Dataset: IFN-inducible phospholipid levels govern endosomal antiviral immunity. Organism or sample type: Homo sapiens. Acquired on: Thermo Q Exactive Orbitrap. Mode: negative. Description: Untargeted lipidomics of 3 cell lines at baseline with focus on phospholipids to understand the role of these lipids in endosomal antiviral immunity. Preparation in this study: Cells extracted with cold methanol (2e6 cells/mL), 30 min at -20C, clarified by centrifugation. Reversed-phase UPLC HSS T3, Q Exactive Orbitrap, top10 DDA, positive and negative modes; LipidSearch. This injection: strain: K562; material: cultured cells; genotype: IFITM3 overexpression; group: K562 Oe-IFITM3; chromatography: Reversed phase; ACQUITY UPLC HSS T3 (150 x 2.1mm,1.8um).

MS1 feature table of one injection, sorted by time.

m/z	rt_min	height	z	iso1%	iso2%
273.861	15.42	3.0e4	-	-	-
243.825	15.42	2.9e4	-	-	-
276.860	15.42	2.9e4	-	-	-
193.884	15.42	2.8e4	-	-	-
154.975	15.42	2.6e4	-	-	-
190.883	15.42	2.6e4	-	-	-
340.797	15.42	2.5e4	-	-	-
280.918	15.42	2.4e4	-	-	-
351.838	15.42	2.3e4	-	-	-
276.920	15.42	2.3e4	-	-	-
267.863	15.42	2.1e4	-	-	-
279.919	15.42	2.1e4	-	-	-
294.832	15.42	2.0e4	-	-	-
212.846	15.42	2.0e4	-	-	-
175.889	15.42	2.0e4	-	-	-
222.860	15.42	1.8e4	-	-	-
172.890	15.42	1.7e4	-	-	-
220.900	15.42	1.6e4	-	-	-
337.798	15.42	1.5e4	-	-	-
220.860	15.42	1.4e4	-	-	-
330.858	15.42	1.4e4	-	-	-
334.799	15.42	1.3e4	-	-	-
281.919	15.42	1.3e4	-	-	-
334.856	15.42	1.3e4	-	-	-
319.849	15.42	1.3e4	-	-	-
425.818	15.42	1.2e4	-	-	-
206.879	15.42	1.1e4	-	-	-
312.910	15.42	1.1e4	-	-	-
333.857	15.42	1.1e4	-	-	-
216.862	15.42	1.1e4	-	-	-
203.878	15.42	1.0e4	-	-	-
336.797	15.42	8.6e3	-	-	-
218.899	15.42	8.0e3	-	-	-
302.918	15.42	7.8e3	-	-	-
233.870	15.42	7.7e3	-	-	-
248.974	15.44	3.0e4	-	-	-
258.819	15.44	2.9e4	-	-	-
264.822	15.44	2.9e4	-	-	-
244.824	15.44	2.9e4	-	-	-
235.895	15.44	2.6e4	-	-	-
386.949	15.44	2.1e4	-	-	-
205.878	15.44	2.1e4	-	-	-
505.991	15.44	2.1e4	-	-	-
294.810	15.44	2.0e4	-	-	-
216.849	15.44	1.9e4	-	-	-
209.881	15.44	1.8e4	-	-	-
213.847	15.44	1.7e4	-	-	-
292.809	15.44	1.7e4	-	-	-
245.825	15.44	1.6e4	-	-	-
383.949	15.44	1.6e4	-	-	-
196.895	15.44	1.5e4	-	-	-
194.878	15.44	1.5e4	-	-	-
291.810	15.44	1.4e4	-	-	-
288.811	15.44	1.2e4	-	-	-
293.810	15.44	1.2e4	-	-	-
314.908	15.44	1.1e4	-	-	-
339.798	15.44	9.9e3	-	-	-
217.854	15.44	9.2e3	-	-	-
261.812	15.44	9.0e3	-	-	-
388.951	15.44	9.0e3	-	-	-
296.812	15.44	9.0e3	-	-	-
382.948	15.44	8.3e3	-	-	-
217.900	15.44	8.3e3	-	-	-
308.910	15.44	7.8e3	-	-	-
310.910	15.44	7.2e3	-	-	-
290.809	15.44	6.3e3	-	-	-
232.966	15.44	6.1e3	-	-	-
199.851	15.44	5.1e3	-	-	-
354.063	15.46	2.9e4	-	-	-
186.888	15.46	2.8e4	-	-	-
238.896	15.46	2.8e4	-	-	-
224.881	15.46	2.5e4	-	-	-
157.885	15.46	2.4e4	-	-	-
218.878	15.46	2.2e4	-	-	-
426.024	15.46	2.2e4	-	-	-
163.887	15.46	2.2e4	-	-	-
232.894	15.46	2.1e4	-	-	-
166.891	15.46	2.0e4	-	-	-
338.859	15.46	1.6e4	-	-	-
380.950	15.46	1.3e4	-	-	-
611.147	15.46	1.2e4	-	-	-
211.846	15.46	1.2e4	-	-	-
193.879	15.46	1.1e4	-	-	-
260.977	15.46	9.8e3	-	-	-
184.986	15.46	9.3e3	-	-	-
348.960	15.46	6.4e3	-	-	-
192.890	15.49	3.0e4	-	-	-
360.972	15.49	2.4e4	-	-	-
268.943	15.49	1.7e4	-	-	-
196.879	15.49	1.6e4	-	-	-
174.947	15.49	1.2e4	-	-	-
354.959	15.49	1.0e4	-	-	-
198.881	15.49	8.0e3	-	-	-
232.062	15.49	6.4e3	-	-	-
358.871	15.49	6.2e3	-	-	-
667.067	15.49	5.8e3	-	-	-
432.950	15.49	5.0e3	-	-	-
1465.972	15.49	4.8e3	-	-	-
204.899	15.49	4.8e3	-	-	-
221.879	15.51	2.2e4	-	-	-
